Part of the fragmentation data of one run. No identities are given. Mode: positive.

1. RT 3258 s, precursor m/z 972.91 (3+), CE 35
591.87 -- 34, 648.43 -- 34, 664.43 -- 30, 725.45 -- 32, 802.34 -- 23, 859.13 -- 67, 867.13 -- 72, 915.50 -- 100, 916.54 -- 37, 931.44 -- 52, 992.75 -- 84, 1000.44 -- 46, 1001.12 -- 25, 1126.15 -- 35, 1126.80 -- 41, 1182.75 -- 67, 1183.69 -- 18, 1198.68 -- 49, 1199.67 -- 24, 1465.85 -- 54, 1732.69 -- 31, 1733.80 -- 22

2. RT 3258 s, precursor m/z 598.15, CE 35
190.88 -- 9, 287.17 -- 67, 288.07 -- 84, 289.13 -- 100, 290.08 -- 48, 291.22 -- 11, 292.05 -- 17, 293.06 -- 7, 293.97 -- 26, 309.10 -- 69, 310.00 -- 68, 311.16 -- 89, 312.15 -- 36, 331.22 -- 12, 367.80 -- 6, 384.16 -- 13, 395.50 -- 23, 425.50 -- 8, 439.28 -- 10, 573.18 -- 5, 580.13 -- 13, 598.13 -- 29

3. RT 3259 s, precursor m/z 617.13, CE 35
309.06 -- 13, 331.14 -- 100, 332.15 -- 2, 469.29 -- 3, 473.56 -- 9, 589.27 -- 16, 598.57 -- 3, 599.32 -- 3

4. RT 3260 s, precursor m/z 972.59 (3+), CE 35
458.37 -- 14, 591.83 -- 46, 648.25 -- 35, 664.40 -- 28, 725.57 -- 36, 733.12 -- 17, 802.68 -- 21, 859.16 -- 41, 866.89 -- 79, 913.74 -- 20, 915.50 -- 95, 931.46 -- 64, 992.52 -- 100, 1000.62 -- 71, 1069.60 -- 18, 1126.23 -- 50, 1182.60 -- 62, 1198.70 -- 50, 1267.33 -- 13, 1449.94 -- 35, 1465.75 -- 54, 1732.89 -- 56

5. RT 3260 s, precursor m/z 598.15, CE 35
258.50 -- 10, 287.19 -- 44, 288.18 -- 100, 289.16 -- 84, 290.22 -- 40, 292.45 -- 19, 293.30 -- 7, 293.98 -- 11, 299.60 -- 6, 308.06 -- 6, 309.03 -- 26, 310.09 -- 46, 311.07 -- 31, 311.86 -- 14, 313.29 -- 9, 329.92 -- 16, 331.13 -- 6, 332.39 -- 7, 395.38 -- 11, 482.26 -- 6, 580.14 -- 19, 598.05 -- 10

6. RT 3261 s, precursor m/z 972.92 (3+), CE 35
592.02 -- 43, 648.31 -- 25, 664.56 -- 19, 725.50 -- 100, 802.34 -- 24, 858.85 -- 33, 859.64 -- 20, 867.07 -- 96, 915.53 -- 94, 931.52 -- 42, 992.79 -- 57, 1000.51 -- 64, 1126.34 -- 55, 1134.09 -- 23, 1182.57 -- 93, 1183.77 -- 22, 1198.54 -- 54, 1199.61 -- 18, 1465.79 -- 55, 1466.80 -- 32, 1732.89 -- 40, 1733.80 -- 17

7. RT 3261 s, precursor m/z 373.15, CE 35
193.06 -- 3, 211.03 -- 100, 343.15 -- 3, 355.26 -- 3

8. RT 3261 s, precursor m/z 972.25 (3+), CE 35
294.07 -- 14, 388.43 -- 23, 422.50 -- 12, 639.27 -- 33, 663.23 -- 83, 664.22 -- 100, 664.86 -- 38, 676.05 -- 29, 747.29 -- 12, 812.10 -- 20, 818.52 -- 43, 925.91 -- 28, 931.19 -- 34, 931.97 -- 100, 953.41 -- 15, 956.10 -- 46, 1000.40 -- 35, 1131.75 -- 50, 1182.06 -- 28, 1182.94 -- 26, 1198.68 -- 18, 1732.69 -- 48

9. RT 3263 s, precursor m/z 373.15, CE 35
211.06 -- 100

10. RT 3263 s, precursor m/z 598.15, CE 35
287.16 -- 67, 288.11 -- 100, 289.16 -- 43, 290.14 -- 41, 291.08 -- 13, 292.62 -- 14, 293.22 -- 11, 308.94 -- 27, 309.97 -- 58, 310.92 -- 37, 312.09 -- 49, 330.21 -- 17, 331.12 -- 8, 380.43 -- 10, 395.47 -- 12, 452.07 -- 7, 480.96 -- 7, 526.50 -- 8, 538.64 -- 10, 580.61 -- 9, 582.12 -- 16, 598.06 -- 20

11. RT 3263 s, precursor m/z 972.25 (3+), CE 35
535.49 -- 20, 591.86 -- 51, 648.44 -- 22, 725.52 -- 46, 859.12 -- 87, 867.13 -- 89, 915.63 -- 96, 931.71 -- 70, 992.86 -- 100, 1000.38 -- 57, 1126.11 -- 40, 1126.77 -- 30, 1134.14 -- 49, 1182.75 -- 77, 1183.66 -- 25, 1198.67 -- 41, 1199.53 -- 22, 1259.83 -- 28, 1449.65 -- 20, 1465.90 -- 44, 1733.03 -- 59, 1733.94 -- 25

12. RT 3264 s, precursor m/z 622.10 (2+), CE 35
287.01 -- 4, 291.19 -- 8, 309.06 -- 8, 460.42 -- 3, 595.00 -- 12, 622.01 -- 8, 630.85 -- 3, 649.03 -- 59, 933.00 -- 3, 934.16 -- 27, 934.90 -- 100, 936.20 -- 2, 956.63 -- 5

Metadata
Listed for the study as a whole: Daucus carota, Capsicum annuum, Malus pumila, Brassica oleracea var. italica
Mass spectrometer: LTQ-FT (Thermo Fisher Scientific)
Run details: isolate: KDRI2022_SE62_KP015; organism: Fragaria x ananassa; tissue: fruit
Data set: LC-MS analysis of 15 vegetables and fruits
